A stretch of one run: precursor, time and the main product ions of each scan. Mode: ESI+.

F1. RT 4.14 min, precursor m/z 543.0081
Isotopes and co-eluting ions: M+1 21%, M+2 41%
mz	Abundance [%]
241.9977	100

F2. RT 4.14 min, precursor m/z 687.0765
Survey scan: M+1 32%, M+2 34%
mz	Abundance [%]
241.9977	47
281.0056	100
445.0271	3
484.0400	15

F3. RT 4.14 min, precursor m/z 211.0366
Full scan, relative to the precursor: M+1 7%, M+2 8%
mz	Abundance [%]
112.8949	100

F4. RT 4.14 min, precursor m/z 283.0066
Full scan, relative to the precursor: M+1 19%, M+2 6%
mz	Abundance [%]
40.9597	100

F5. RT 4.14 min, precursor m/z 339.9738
mz	Abundance [%]
136.9341	3
241.9997	100

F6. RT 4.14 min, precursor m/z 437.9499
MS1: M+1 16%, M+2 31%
mz	Abundance [%]
136.9390	3
241.2571	2
241.9954	100

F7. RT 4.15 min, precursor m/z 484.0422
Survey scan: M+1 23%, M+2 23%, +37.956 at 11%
mz	Abundance [%]
241.9954	34
280.1463	1
281.0078	100

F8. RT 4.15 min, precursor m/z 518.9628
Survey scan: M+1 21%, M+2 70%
mz	Abundance [%]
112.8890	5
136.9407	2
176.8781	5
241.2505	2
241.9997	100
281.0054	3

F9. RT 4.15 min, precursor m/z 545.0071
mz	Abundance [%]
40.9633	2
94.9316	12
136.9341	2
241.9976	100
243.0020	12
243.9975	85
279.9488	2
281.0149	2
297.9572	5

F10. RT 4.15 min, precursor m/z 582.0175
mz	Abundance [%]
242.0041	21
281.0078	100
318.9643	1
484.0305	1
484.0614	1

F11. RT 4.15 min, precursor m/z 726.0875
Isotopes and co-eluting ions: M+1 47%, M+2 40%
mz	Abundance [%]
241.9910	19
243.9887	1
281.0101	100
318.9743	2
319.9715	1
484.0460	11
522.0010	1
522.9903	2
523.0577	18

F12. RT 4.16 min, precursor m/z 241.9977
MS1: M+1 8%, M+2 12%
mz	Abundance [%]
81.0327	50
84.0443	50
96.0438	100
98.0594	100
138.0546	100

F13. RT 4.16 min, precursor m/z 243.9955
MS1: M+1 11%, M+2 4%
mz	Abundance [%]
40.8402	2
40.9615	100

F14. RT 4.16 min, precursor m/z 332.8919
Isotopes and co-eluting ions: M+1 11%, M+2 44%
mz	Abundance [%]
136.5168	1
136.5299	1
136.9390	100
137.7245	1
139.7289	1

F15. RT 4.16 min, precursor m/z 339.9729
mz	Abundance [%]
136.9292	2
241.2309	2
241.2462	2
241.9954	100

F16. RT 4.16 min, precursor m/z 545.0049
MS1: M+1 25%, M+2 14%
mz	Abundance [%]
40.9588	1
94.9261	3
241.2440	1
241.9997	79
242.9998	10
243.9953	100
244.0392	1
279.9558	1
297.9669	3
297.9839	1
447.0212	1
447.0449	1

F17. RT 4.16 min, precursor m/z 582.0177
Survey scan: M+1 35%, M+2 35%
mz	Abundance [%]
241.9954	32
281.0078	100
318.9618	1
484.0429	2

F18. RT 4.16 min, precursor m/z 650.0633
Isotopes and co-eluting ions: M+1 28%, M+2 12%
mz	Abundance [%]
241.9976	100
242.9954	16
243.2496	1
243.9909	91
281.0196	2
282.0145	1
318.9618	1
445.0179	4
446.0175	1
446.0383	1
447.0212	11

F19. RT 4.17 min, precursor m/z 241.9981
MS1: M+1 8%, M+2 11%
mz	Abundance [%]
40.0858	100
241.9956	100

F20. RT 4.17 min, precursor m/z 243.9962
mz	Abundance [%]
40.9616	100
85.0301	2

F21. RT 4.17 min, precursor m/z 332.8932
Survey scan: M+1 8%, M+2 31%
mz	Abundance [%]
136.5168	1
136.9391	100

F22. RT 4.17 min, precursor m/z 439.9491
mz	Abundance [%]
40.9598	9
94.9276	9
136.9408	11
138.9378	4
149.9402	1
176.8708	4
241.2463	1
242.0021	92
242.9956	4
243.0087	1
243.2476	4
243.9955	100
247.3057	1
279.9372	2
279.9513	1

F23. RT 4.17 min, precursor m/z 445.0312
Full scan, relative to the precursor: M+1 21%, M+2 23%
mz	Abundance [%]
241.2463	1
241.9999	100

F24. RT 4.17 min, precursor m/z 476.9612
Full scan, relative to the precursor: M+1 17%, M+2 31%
mz	Abundance [%]
136.9359	1
208.0117	2
210.0128	2
241.9890	2
280.1277	2
281.0056	100
318.9495	2
318.9595	2

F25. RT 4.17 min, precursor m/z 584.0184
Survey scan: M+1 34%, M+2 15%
mz	Abundance [%]
176.8708	4
177.9713	2
180.8662	2
208.0077	7
208.0239	4
210.0047	2
241.2376	2
241.9912	69
243.0022	5
244.0043	43
281.0103	100
281.9888	2
282.0124	13
283.0115	90
305.9814	2
318.9670	7
318.9922	4
319.9441	2
320.9402	4
320.9679	4
320.9805	2
387.9848	2
484.0432	2
486.0115	2
486.0332	5
486.0518	4
522.0110	2
523.9938	2

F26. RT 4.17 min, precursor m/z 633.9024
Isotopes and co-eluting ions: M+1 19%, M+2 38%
mz	Abundance [%]
136.9375	3
234.8915	1
234.9174	8
241.2660	1
242.0021	100
243.9977	3
244.0108	1
281.0080	1
283.0067	1
332.9017	2
339.9846	15
437.9469	6

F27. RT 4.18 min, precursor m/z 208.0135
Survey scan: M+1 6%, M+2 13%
mz	Abundance [%]
77.0343	20
77.0417	20
91.0536	20
103.0545	40
104.0541	20
104.1028	100
105.1117	80
120.0847	60
121.0799	60

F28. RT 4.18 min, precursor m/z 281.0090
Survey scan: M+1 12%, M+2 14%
mz	Abundance [%]
84.9058	100
84.9135	50

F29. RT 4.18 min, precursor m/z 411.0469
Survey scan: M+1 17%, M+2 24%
mz	Abundance [%]
114.8956	2
207.9773	2
208.0097	19
241.9956	100

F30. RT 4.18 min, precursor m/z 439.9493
mz	Abundance [%]
40.9616	4
94.9248	14
136.9391	3
138.9328	3
138.9444	3
176.8652	3
176.8857	2
241.2572	2
241.9977	100
242.9978	5
243.9933	78
271.1089	2
279.9560	2

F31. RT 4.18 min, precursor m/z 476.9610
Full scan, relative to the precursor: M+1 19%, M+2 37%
mz	Abundance [%]
136.9441	1
208.0117	13
210.0108	18
242.0021	1
281.0127	100
318.9570	1

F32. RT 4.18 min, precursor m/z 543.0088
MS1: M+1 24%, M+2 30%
mz	Abundance [%]
241.9999	100

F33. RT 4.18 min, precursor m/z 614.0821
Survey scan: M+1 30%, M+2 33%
mz	Abundance [%]
208.0117	10
241.9999	100
411.0450	2
445.0302	2

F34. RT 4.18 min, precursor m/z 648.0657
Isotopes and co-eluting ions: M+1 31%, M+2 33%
mz	Abundance [%]
176.8726	2
208.0097	1
241.2594	1
241.9977	100
281.0080	2
283.0044	4
445.0272	11

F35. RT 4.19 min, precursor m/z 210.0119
mz	Abundance [%]
40.8384	3
40.9606	100
95.0630	3
118.0665	5

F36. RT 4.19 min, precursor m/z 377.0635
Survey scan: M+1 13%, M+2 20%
mz	Abundance [%]
178.8795	2
208.0134	100

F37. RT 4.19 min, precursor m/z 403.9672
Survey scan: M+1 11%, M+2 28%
mz	Abundance [%]
136.9406	6
208.0134	100

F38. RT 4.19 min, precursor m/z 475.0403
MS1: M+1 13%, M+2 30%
mz	Abundance [%]
208.0114	100

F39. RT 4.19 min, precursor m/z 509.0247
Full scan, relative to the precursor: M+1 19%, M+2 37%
mz	Abundance [%]
208.0114	19
241.9973	100

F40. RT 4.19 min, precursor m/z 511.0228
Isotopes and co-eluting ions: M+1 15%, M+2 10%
mz	Abundance [%]
40.9606	3
94.9274	4
176.8798	2
208.0094	36
209.0158	3
210.0064	34
241.9995	100
242.9952	8
243.2537	2
243.9929	88
263.9764	2

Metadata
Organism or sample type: Homo sapiens
MS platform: ABI Sciex 6600 TripleTOF
This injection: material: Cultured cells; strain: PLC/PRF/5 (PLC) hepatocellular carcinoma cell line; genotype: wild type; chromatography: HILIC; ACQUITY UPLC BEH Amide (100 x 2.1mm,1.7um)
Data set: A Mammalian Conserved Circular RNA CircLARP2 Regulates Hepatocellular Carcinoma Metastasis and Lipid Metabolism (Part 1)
